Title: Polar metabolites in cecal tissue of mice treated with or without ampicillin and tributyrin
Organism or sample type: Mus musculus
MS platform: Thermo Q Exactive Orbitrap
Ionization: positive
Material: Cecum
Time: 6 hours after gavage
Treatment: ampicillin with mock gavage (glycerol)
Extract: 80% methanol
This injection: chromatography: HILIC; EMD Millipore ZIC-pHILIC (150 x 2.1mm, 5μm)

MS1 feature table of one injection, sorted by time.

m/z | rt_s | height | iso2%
243.095 | 677 | 8.6e4 | -
142.134 | 677 | 6.3e4 | -
517.169 | 677 | 5.4e4 | -
589.173 | 677 | 4.5e4 | -
306.081 | 678 | 5.0e5 | -
229.155 | 678 | 3.7e5 | -
190.144 | 678 | 1.7e5 | -
74.060 | 678 | 1.6e5 | -
217.155 | 678 | 1.1e5 | -
271.168 | 678 | 6.4e4 | -
152.057 | 680 | 4.9e5 | -
158.092 | 680 | 3.7e5 | -
116.107 | 680 | 2.3e5 | -
180.123 | 680 | 1.9e5 | -
204.087 | 680 | 1.7e5 | -
131.118 | 680 | 1.7e5 | -
199.143 | 680 | 1.7e5 | -
139.119 | 680 | 1.6e5 | -
119.016 | 680 | 1.6e5 | -
99.091 | 680 | 1.6e5 | -
101.115 | 680 | 1.2e5 | -
115.123 | 680 | 1.1e5 | -
159.113 | 680 | 1.1e5 | -
115.086 | 680 | 9.4e4 | -
189.134 | 680 | 9.2e4 | -
84.081 | 680 | 8.7e4 | -
129.102 | 680 | 8.5e4 | -
143.118 | 680 | 7.8e4 | -
158.154 | 680 | 7.3e4 | -
156.065 | 680 | 5.5e4 | -
217.068 | 680 | 5.4e4 | -
158.129 | 680 | 5.1e4 | -
195.092 | 680 | 4.6e4 | -
105.074 | 682 | 5.3e5 | -
123.055 | 682 | 4.8e5 | -
128.118 | 682 | 4.2e5 | -
61.040 | 682 | 3.4e5 | -
130.159 | 682 | 3.4e5 | -
88.087 | 682 | 2.9e5 | -
130.086 | 682 | 2.7e5 | -
312.111 | 682 | 2.7e5 | -
186.087 | 682 | 2.5e5 | -
103.086 | 682 | 2.4e5 | -
277.089 | 682 | 2.4e5 | -
194.117 | 682 | 2.4e5 | -
252.048 | 682 | 2.1e5 | -
128.070 | 682 | 2.1e5 | -
192.074 | 682 | 1.9e5 | -
112.087 | 682 | 1.4e5 | -
208.048 | 682 | 1.4e5 | -
140.082 | 682 | 1.4e5 | -
117.102 | 682 | 1.2e5 | -
124.039 | 682 | 1.2e5 | -
127.086 | 682 | 1.1e5 | -
191.085 | 682 | 9.2e4 | -
156.072 | 682 | 8.8e4 | -
131.081 | 682 | 8.5e4 | -
226.155 | 682 | 8.0e4 | -
171.090 | 682 | 7.8e4 | -
111.092 | 682 | 7.3e4 | -
228.196 | 682 | 7.1e4 | -
147.076 | 682 | 7.0e4 | -
223.155 | 682 | 6.9e4 | -
191.111 | 682 | 6.7e4 | -
261.121 | 682 | 6.1e4 | -
188.092 | 682 | 5.9e4 | -
151.061 | 682 | 5.6e4 | -
129.138 | 682 | 5.5e4 | -
100.050 | 682 | 5.4e4 | -
216.066 | 682 | 5.3e4 | -
259.069 | 682 | 5.1e4 | -
213.094 | 682 | 5.0e4 | -
206.102 | 682 | 5.0e4 | -
174.112 | 682 | 4.9e4 | -
132.077 | 682 | 4.5e4 | -
488.177 | 683 | 8.4e4 | -
194.085 | 684 | 4.4e5 | -
124.087 | 684 | 3.8e5 | -
293.063 | 684 | 1.8e5 | -
150.058 | 684 | 1.8e5 | -
73.065 | 684 | 1.6e5 | -
95.060 | 684 | 1.3e5 | -
253.122 | 684 | 1.3e5 | -
315.158 | 684 | 1.3e5 | -
120.065 | 684 | 1.3e5 | -
213.123 | 684 | 1.2e5 | -
191.164 | 684 | 1.2e5 | -
170.129 | 684 | 1.1e5 | -
241.154 | 684 | 1.1e5 | -
175.108 | 684 | 1.0e5 | -
188.103 | 684 | 8.4e4 | -
144.048 | 684 | 8.2e4 | -
188.128 | 684 | 8.1e4 | -
83.085 | 684 | 7.3e4 | -
137.046 | 684 | 7.1e4 | -
87.063 | 684 | 6.7e4 | -
277.199 | 684 | 6.6e4 | -
305.134 | 684 | 6.1e4 | -
145.097 | 684 | 6.1e4 | -
207.159 | 684 | 5.5e4 | -
87.055 | 684 | 5.0e4 | -
239.139 | 686 | 5.8e5 | -
114.091 | 686 | 3.7e5 | -
219.097 | 686 | 2.9e5 | -
85.076 | 686 | 1.7e5 | -
128.953 | 686 | 1.1e5 | -
327.116 | 686 | 1.1e5 | -
212.139 | 686 | 9.7e4 | -
244.191 | 686 | 9.3e4 | -
160.901 | 686 | 7.9e4 | -
209.069 | 686 | 7.1e4 | -
301.179 | 686 | 7.0e4 | -
89.060 | 686 | 6.9e4 | -
232.041 | 686 | 6.7e4 | -
96.044 | 686 | 6.1e4 | -
338.341 | 686 | 5.7e4 | -
114.055 | 686 | 5.7e4 | -
155.107 | 686 | 5.5e4 | -
158.081 | 686 | 5.4e4 | -
88.050 | 686 | 5.1e4 | -
59.073 | 688 | 2.4e5 | -
144.927 | 688 | 1.3e5 | -
136.087 | 688 | 1.1e5 | -
176.128 | 688 | 8.4e4 | -
144.113 | 688 | 5.9e4 | -
84.055 | 688 | 5.8e4 | -
126.055 | 688 | 5.6e4 | -
171.149 | 688 | 5.6e4 | -
105.067 | 688 | 5.5e4 | -
130.050 | 690 | 4.8e5 | -
187.108 | 690 | 4.0e5 | -
121.076 | 690 | 3.6e5 | -
170.117 | 690 | 1.1e5 | -
158.117 | 690 | 9.3e4 | -
62.982 | 690 | 8.1e4 | -
84.044 | 690 | 7.5e4 | -
55.054 | 690 | 6.7e4 | -
62.060 | 690 | 5.3e4 | -
475.132 | 690 | 1.6e5 | 7
59.073 | 692 | 4.0e5 | -
102.102 | 692 | 3.3e5 | -
254.161 | 692 | 2.7e5 | -
165.120 | 692 | 1.6e5 | -
217.118 | 692 | 1.5e5 | -
110.071 | 692 | 1.5e5 | -
85.028 | 692 | 1.2e5 | -
101.071 | 692 | 1.1e5 | -
146.165 | 692 | 7.3e4 | -
102.091 | 694 | 3.1e5 | -
178.107 | 694 | 2.6e5 | -
162.180 | 694 | 2.1e5 | -
166.086 | 694 | 1.8e5 | -
151.096 | 694 | 1.3e5 | -
90.976 | 694 | 1.1e5 | -
203.052 | 694 | 1.0e5 | -
94.929 | 694 | 8.8e4 | -
128.082 | 694 | 7.4e4 | -
103.039 | 696 | 2.7e5 | -
284.197 | 696 | 2.1e5 | -
148.043 | 696 | 1.9e5 | -
89.079 | 696 | 1.2e5 | -
120.102 | 698 | 3.4e5 | -
76.076 | 698 | 2.5e5 | -
78.956 | 698 | 1.4e5 | -
202.228 | 698 | 1.3e5 | -
224.113 | 698 | 8.7e4 | -
166.046 | 698 | 7.8e4 | -
71.060 | 700 | 1.5e5 | -
144.065 | 700 | 1.3e5 | -
101.071 | 700 | 1.3e5 | -
249.045 | 700 | 9.3e4 | -
101.060 | 700 | 7.0e4 | -
88.087 | 702 | 2.6e5 | -
60.045 | 702 | 1.7e5 | -
98.071 | 702 | 1.0e5 | -
151.061 | 702 | 1.0e5 | -
89.071 | 704 | 3.1e5 | -
110.008 | 704 | 1.3e5 | -
204.123 | 704 | 9.1e4 | -
171.096 | 704 | 8.6e4 | -
145.097 | 704 | 8.0e4 | -
280.139 | 705 | 4.9e5 | -
167.013 | 705 | 4.5e5 | -
192.062 | 705 | 2.4e5 | -
64.016 | 705 | 1.9e5 | -
150.058 | 705 | 1.4e5 | -
141.066 | 705 | 1.1e5 | -
76.039 | 705 | 9.6e4 | -
187.108 | 705 | 9.4e4 | -
161.092 | 705 | 8.7e4 | -
96.044 | 705 | 8.6e4 | -
86.071 | 705 | 6.4e4 | -
193.974 | 705 | 5.4e4 | -
312.111 | 705 | 5.1e4 | -
189.123 | 707 | 6.1e5 | -
333.169 | 707 | 4.8e5 | -
102.128 | 707 | 3.7e5 | -
189.087 | 707 | 3.0e5 | -
120.065 | 707 | 1.9e5 | -
74.060 | 707 | 1.9e5 | -
